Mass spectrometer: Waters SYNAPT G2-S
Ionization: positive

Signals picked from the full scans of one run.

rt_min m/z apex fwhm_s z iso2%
11.09 750.781 2.3e2 24 - -
11.09 162.128 2.3e2 41 - -
11.17 358.369 2.5e2 60 - -
11.17 123.941 2.4e2 24 - -
11.17 239.091 2.3e2 36 - -
11.17 277.104 2.3e2 64 - -
11.17 448.886 2.3e2 51 - -
11.23 206.138 3.4e2 44 - -
11.23 259.151 2.7e2 24 - -
11.23 383.124 2.7e2 23 - -
11.23 166.122 2.3e2 43 - -
11.23 776.792 2.2e2 44 - -
11.23 169.134 1.9e2 43 - -
11.23 362.150 1.8e2 39 - -
11.29 705.130 8.1e2 20 - -
11.29 236.170 7.6e2 20 - -
11.29 151.123 4.6e2 120 - -
11.29 180.101 4.1e2 68 - -
11.29 367.149 3.6e2 28 - -
11.29 414.265 3.3e2 33 - -
11.29 781.143 2.6e2 33 - -
11.29 449.199 2.6e2 90 - -
11.29 122.072 2.6e2 87 - -
11.29 114.893 2.5e2 111 - -
11.29 159.092 2.4e2 48 - -
11.29 231.143 2.4e2 31 - -
11.29 217.145 2.2e2 48 - -
11.29 145.985 1.9e2 48 - -
11.36 123.092 1.4e3 236 - -
11.36 758.219 1.2e3 28 1 49
11.36 213.146 8.7e2 64 - -
11.36 107.060 5.0e2 144 - -
11.36 430.389 4.9e2 118 - -
11.36 707.129 4.9e2 20 - -
11.36 193.133 3.7e2 75 - -
11.36 178.159 3.6e2 160 - -
11.36 290.077 3.5e2 20 - -
11.36 493.348 3.4e2 24 - -
11.36 333.151 3.0e2 47 - -
11.36 556.769 2.9e2 33 - -
11.36 156.081 2.8e2 28 - -
11.36 162.113 2.7e2 123 - -
11.36 229.104 2.4e2 28 - -
11.36 179.129 2.4e2 56 - -
11.36 303.101 2.2e2 36 - -
11.36 286.951 2.2e2 23 - -
11.36 354.894 1.9e2 31 - -
11.42 174.128 1.1e3 256 - -
11.42 759.217 7.4e2 23 - -
11.42 530.846 5.4e2 41 - -
11.42 178.122 5.1e2 120 - -
11.42 289.126 5.1e2 44 - -
11.42 259.115 4.8e2 56 - -
11.42 147.092 4.6e2 49 - -
11.42 153.113 4.3e2 35 - -
11.42 304.299 4.2e2 80 - -
11.42 719.517 4.2e2 35 - -
11.42 138.091 4.1e2 92 - -
11.42 245.136 3.9e2 112 - -
11.42 410.848 3.6e2 39 - -
11.42 308.208 3.6e2 56 - -
11.42 182.129 3.4e2 92 - -
11.42 398.240 3.3e2 59 - -
11.42 640.819 3.2e2 28 - -
11.42 184.112 2.9e2 100 - -
11.42 779.147 2.8e2 28 - -
11.42 231.252 2.7e2 41 - -
11.42 165.048 2.7e2 123 - -
11.42 178.098 2.7e2 100 - -
11.42 302.078 2.1e2 48 - -
11.42 413.321 1.8e2 36 - -
11.42 299.109 1.7e2 52 - -
11.42 327.253 1.6e2 36 - -
11.50 167.080 3.8e2 136 - -
11.50 260.897 3.7e2 33 - -
11.50 203.129 2.9e2 156 - -
11.50 262.180 2.9e2 67 - -
11.50 831.674 2.8e2 43 - -
11.50 141.102 2.4e2 52 - -
11.50 140.082 2.1e2 104 - -
11.50 231.098 2.0e2 67 - -
11.56 631.111 1.5e3 16 - -
11.56 373.120 7.3e2 47 1 -
11.56 255.121 4.9e2 195 - -
11.56 326.885 4.5e2 108 - -
11.56 635.488 4.4e2 20 - -
11.56 355.070 3.1e2 28 - -
11.56 382.315 2.1e2 47 - -
11.56 444.242 1.9e2 35 - -
11.64 357.146 1.6e3 44 1 -
11.64 634.874 3.3e2 41 - -
11.64 333.335 2.4e2 92 - -
11.64 269.208 1.9e2 52 - -
11.64 205.109 1.9e2 35 - -
11.69 155.155 3.5e2 151 - -
11.69 347.131 2.9e2 111 - -
11.69 167.092 2.0e2 59 - -
11.69 317.136 1.9e2 24 - -
11.69 832.681 1.7e2 56 - -
11.75 469.328 7.5e2 15 - -
11.75 441.110 3.3e2 31 - -
11.83 485.301 5.4e2 24 - -
11.83 139.123 5.4e2 36 - -
11.83 274.170 5.2e2 128 - -
11.83 833.585 3.9e2 28 - -
11.83 229.106 3.6e2 59 - -
11.83 194.129 3.6e2 96 - -
11.83 133.076 3.4e2 155 - -
11.83 192.138 2.9e2 103 - -
11.83 165.139 2.7e2 92 - -
11.83 399.247 2.7e2 67 - -
11.83 231.083 2.2e2 44 - -
11.83 349.184 1.9e2 28 - -
11.83 200.238 1.6e2 33 - -
11.88 174.082 6.0e2 88 - -
11.88 315.181 4.9e2 36 - -
11.88 425.132 3.5e2 39 - -
11.88 100.076 3.1e2 56 - -
11.88 132.081 3.0e2 20 - -
11.88 193.109 2.5e2 28 - -
11.88 207.098 2.3e2 44 - -
11.88 438.857 2.0e2 31 - -
11.88 180.081 1.4e2 36 - -
11.96 354.284 1.1e3 144 - -
11.96 144.081 6.3e2 195 - -
11.96 166.109 5.5e2 90 - -
11.96 303.105 3.7e2 24 - -
11.96 380.900 2.8e2 111 - -
11.96 257.100 2.7e2 31 - -
11.96 181.096 2.6e2 47 - -
11.96 329.157 2.6e2 32 - -
12.02 355.152 6.0e2 24 - -
12.02 135.003 5.2e2 64 - -
12.02 227.126 4.5e2 116 - -
12.02 245.135 2.9e2 16 - -
12.02 318.124 2.8e2 59 - -
12.02 250.868 2.7e2 83 - -
12.02 245.114 2.5e2 24 - -
12.10 138.103 9.7e2 75 - -
12.10 175.132 6.6e2 175 - -
12.10 113.072 3.4e2 92 - -
12.10 149.023 2.4e2 79 - -
12.10 174.091 2.2e2 28 - -
12.10 352.812 2.0e2 39 - -
12.10 149.070 1.9e2 16 - -
12.16 122.097 1.8e3 240 - -
12.16 136.112 8.7e2 207 - -
12.16 786.822 3.3e2 115 - -
12.16 144.102 3.3e2 44 - -
12.16 358.366 3.2e2 44 - -
12.16 421.147 3.2e2 119 - -
12.16 789.603 3.0e2 36 - -
12.16 107.967 2.9e2 31 - -
12.16 845.701 2.8e2 152 - -
12.16 329.228 2.3e2 43 - -
12.16 118.065 2.0e2 47 - -
12.21 179.064 1.3e3 243 - -
12.21 832.235 6.6e2 28 - -
12.21 833.241 6.3e2 36 1 -
12.21 149.107 5.1e2 48 - -
12.21 201.111 4.6e2 108 - -
12.21 832.244 4.6e2 52 - -
12.21 150.976 3.9e2 23 - -
12.21 124.076 3.8e2 164 - -
12.21 190.134 3.3e2 107 - -
12.21 802.799 3.1e2 77 - -
12.21 220.109 3.0e2 47 - -
12.21 336.838 2.8e2 39 - -
12.21 444.245 2.5e2 31 - -
12.21 206.190 2.3e2 20 - -
12.21 504.847 2.1e2 36 - -
12.29 696.009 4.8e2 16 - -
12.29 405.171 4.5e2 87 - -
12.29 377.118 3.1e2 33 - -
12.29 572.831 3.0e2 56 - -
12.29 598.843 2.4e2 31 - -
12.35 162.103 7.6e2 235 - -
12.35 152.118 5.7e2 99 - -
12.35 139.087 4.6e2 151 - -
12.35 377.122 3.7e2 76 - -
12.35 590.958 3.5e2 20 - -
12.35 289.068 3.2e2 179 - -
12.35 817.666 3.0e2 115 - -
12.35 120.081 2.8e2 119 - -
12.35 204.113 2.6e2 51 - -
12.35 546.822 2.1e2 36 - -
12.43 110.072 9.3e2 97 - -
12.43 111.092 8.6e2 203 - -
12.43 109.076 7.8e2 243 - -
12.43 579.015 6.2e2 36 3 -
12.43 606.717 5.5e2 24 - -
12.43 615.679 5.1e2 31 - -
12.43 181.109 3.9e2 64 - -
12.43 250.178 3.1e2 44 - -
12.48 608.369 6.3e2 23 - -
12.48 601.006 5.2e2 31 3 -
12.48 533.339 4.2e2 20 - -
12.48 260.896 3.6e2 21 - -
12.48 333.151 3.4e2 48 - -
12.48 591.318 3.1e2 16 - -
12.48 592.710 3.1e2 16 - -
12.56 279.093 1.9e3 251 - -
12.56 199.180 1.5e3 251 - -
12.56 564.340 8.7e2 12 3 -
12.56 136.087 6.9e2 20 - -
12.56 595.344 6.5e2 36 - -
12.56 150.128 5.3e2 127 - -
12.56 585.993 5.1e2 36 3 -
12.56 592.041 5.0e2 36 - -
12.56 599.019 4.8e2 28 3 -
12.56 620.309 3.9e2 23 - -
12.56 614.028 3.8e2 48 - -
12.56 175.098 3.4e2 139 - -
12.56 168.113 3.3e2 103 - -
12.56 787.579 2.9e2 39 - -
12.56 360.362 2.7e2 123 - -
12.56 343.173 2.4e2 59 - -
12.56 610.021 2.3e2 24 - -
12.56 257.099 2.2e2 51 - -
12.62 551.322 8.4e2 23 3 -
12.62 584.340 7.1e2 24 3 -
12.62 236.167 6.2e2 123 - -
12.62 577.367 6.0e2 20 3 -
12.62 580.667 5.4e2 31 - -
12.62 569.668 5.3e2 20 3 -
12.62 556.644 5.1e2 36 3 -
12.62 152.082 4.9e2 76 - -
12.62 139.098 4.7e2 72 - -
12.62 245.137 4.2e2 56 - -
12.62 151.087 4.0e2 167 - -
12.62 678.446 4.0e2 28 - -
12.62 623.378 3.9e2 56 - -
12.62 594.026 3.8e2 31 - -
12.62 605.632 3.5e2 24 - -
12.62 274.172 3.5e2 48 - -
12.62 283.226 3.0e2 40 - -
12.62 547.290 2.5e2 20 - -
12.68 555.327 6.9e2 28 - -
12.68 571.651 5.7e2 16 - -
12.68 540.316 5.5e2 23 3 -
12.68 563.025 5.5e2 28 - -
12.68 565.994 5.4e2 28 3 -
12.68 808.400 5.3e2 24 - -
12.68 550.003 5.1e2 20 3 -
12.68 541.966 4.7e2 15 - -
12.68 180.113 4.5e2 143 - -
12.68 581.331 4.3e2 39 - -
12.68 554.991 4.1e2 24 - -
12.68 768.981 4.0e2 16 - -
12.68 757.434 4.0e2 31 2 -
12.68 534.990 3.9e2 31 3 -
12.68 779.444 3.8e2 28 2 -
12.68 732.939 3.6e2 20 - -
12.68 178.134 3.5e2 192 - -
12.68 521.969 3.2e2 20 - -
12.68 845.694 3.0e2 56 - -
12.68 127.087 2.9e2 80 - -
12.68 591.652 2.7e2 28 - -
12.68 352.103 2.7e2 31 - -
12.68 368.425 2.6e2 90 - -
12.68 771.451 2.5e2 28 - -
12.68 830.915 1.8e2 31 - -
12.76 702.940 7.3e2 20 - -
12.76 749.446 6.5e2 33 - -
12.76 164.118 6.3e2 92 - -
12.76 520.317 5.6e2 20 - -
12.76 746.967 5.6e2 20 2 -
12.76 705.420 5.4e2 28 2 -
12.76 548.014 4.6e2 23 3 -
12.76 735.419 4.5e2 23 2 -
12.76 771.465 4.2e2 39 - -
12.76 830.412 3.9e2 35 - -
12.76 207.125 3.8e2 67 - -
12.76 154.097 3.6e2 200 - -
12.76 761.568 3.5e2 64 - -
12.76 189.052 3.5e2 64 - -
12.76 308.205 2.8e2 43 - -
12.76 778.405 2.8e2 20 - -
12.76 793.471 2.7e2 20 - -
12.76 798.436 2.2e2 21 - -
12.81 786.389 6.9e2 20 - -
12.81 661.393 6.1e2 28 - -
12.81 727.429 5.1e2 39 2 -
12.81 326.378 5.1e2 80 - -
12.81 724.954 4.9e2 43 2 -
12.81 756.388 3.9e2 23 - -
12.81 150.978 3.3e2 36 - -
12.81 305.158 3.3e2 31 - -
12.81 754.957 3.1e2 33 - -
12.81 775.920 3.0e2 16 - -
12.81 221.162 2.5e2 21 - -
12.81 313.234 2.5e2 143 - -
12.89 636.900 7.5e2 28 - -
12.89 681.428 6.4e2 24 - -
12.89 683.405 5.8e2 40 2 -
12.89 734.376 5.6e2 24 - -
12.89 666.904 5.4e2 21 2 -
12.89 742.360 4.8e2 16 - -
12.89 656.435 4.8e2 24 - -
12.89 191.129 4.0e2 227 - -
12.89 712.360 3.6e2 21 - -
12.89 713.909 3.2e2 33 - -
12.89 157.084 3.2e2 43 - -
12.95 647.364 7.9e2 24 - -
12.95 137.107 7.6e2 240 - -
12.95 658.914 7.4e2 31 2 -
12.95 644.890 6.9e2 24 - -
12.95 614.890 6.4e2 36 - -
12.95 592.876 6.2e2 28 2 -
12.95 639.379 6.2e2 48 - -
12.95 720.349 5.7e2 28 - -
12.95 625.355 4.8e2 16 - -
12.95 669.380 4.7e2 44 - -
12.95 698.334 4.6e2 28 - -
12.95 691.396 4.5e2 36 2 -
12.95 680.932 4.5e2 40 - -
12.95 634.421 4.4e2 36 - -
12.95 703.440 4.2e2 28 - -
12.95 676.321 4.0e2 24 - -
12.95 483.178 3.7e2 20 - -
12.95 570.863 3.4e2 28 - -
12.95 303.104 3.0e2 51 - -
12.95 150.091 3.0e2 154 - -
12.95 304.298 2.6e2 24 - -
12.95 163.087 2.1e2 28 - -
13.03 163.098 7.6e2 112 - -
13.03 617.365 6.9e2 28 2 -
13.03 467.203 5.6e2 20 - -
13.03 529.315 5.2e2 31 - -
13.03 165.102 4.2e2 87 - -
13.03 757.319 3.5e2 20 - -
13.03 603.337 3.3e2 31 - -
13.08 551.327 7.3e2 15 - -
13.08 548.847 6.4e2 16 - -
13.08 179.118 4.1e2 51 - -
13.08 373.220 3.9e2 40 - -
13.08 573.342 3.1e2 20 - -
13.08 122.071 3.0e2 31 - -
13.08 153.102 2.9e2 25 - -
13.14 485.289 9.9e2 15 - -
13.14 107.967 6.1e2 36 - -
13.14 493.275 6.1e2 20 - -
13.14 471.265 5.8e2 25 - -
13.14 573.844 5.8e2 15 - -
13.14 801.346 4.8e2 25 - -
13.14 515.288 4.2e2 25 - -
13.14 785.373 3.4e2 20 - -
13.14 845.376 3.0e2 28 - -
13.14 137.071 2.3e2 25 - -
13.22 656.793 1.1e3 15 - -
13.22 248.871 1.1e3 20 - -
13.22 123.941 9.5e2 20 - -
13.22 112.896 9.1e2 12 - -
13.22 384.845 8.8e2 12 - -
13.22 139.914 8.6e2 20 - -
13.22 234.893 7.6e2 20 - -
13.22 429.240 7.5e2 61 - -
13.22 259.915 6.8e2 40 - -
13.22 195.122 6.8e2 15 - -
13.22 275.889 6.1e2 20 - -
13.22 204.125 3.4e2 92 - -
13.22 727.460 3.0e2 25 - -
13.28 146.980 1.3e3 112 - -
13.28 166.087 7.2e2 76 - -
13.28 290.074 4.4e2 68 - -
13.28 190.098 4.3e2 20 - -
13.36 125.071 1.6e3 12 - -
13.36 148.112 3.5e2 140 - -
13.42 160.949 2.0e3 12 - -
13.42 143.981 1.9e3 12 - -
13.42 141.936 1.8e3 12 - -
13.42 125.964 1.6e3 12 - -
13.42 112.967 1.6e3 15 - -
13.42 140.962 1.1e3 12 - -
13.42 113.941 9.6e2 12 - -
13.42 133.063 9.4e2 20 - -
13.42 215.890 8.7e2 12 - -
13.42 183.961 7.5e2 20 - -
13.50 115.979 6.1e2 24 - -
13.56 213.888 7.0e2 28 - -
13.56 230.868 3.7e2 20 - -
13.61 111.968 1.4e3 32 - -
13.61 100.932 5.3e2 31 - -
13.61 229.860 2.0e2 36 - -
13.69 247.892 1.5e3 31 - -
13.69 279.863 9.7e2 31 1 -
13.69 135.992 9.6e2 39 - -
13.69 217.860 6.9e2 31 - -
13.69 201.956 6.7e2 63 - -
13.69 172.862 6.6e2 24 - -
13.69 136.463 6.6e2 24 - -
13.69 186.956 5.2e2 24 - -
13.69 293.855 4.9e2 24 - -
13.69 196.411 4.7e2 28 - -
13.69 112.978 4.1e2 20 - -
13.69 160.964 4.1e2 44 - -
13.69 348.887 3.7e2 32 - -
13.69 325.869 3.5e2 52 - -
13.69 158.003 3.3e2 36 - -
13.75 101.940 1.5e3 36 - -
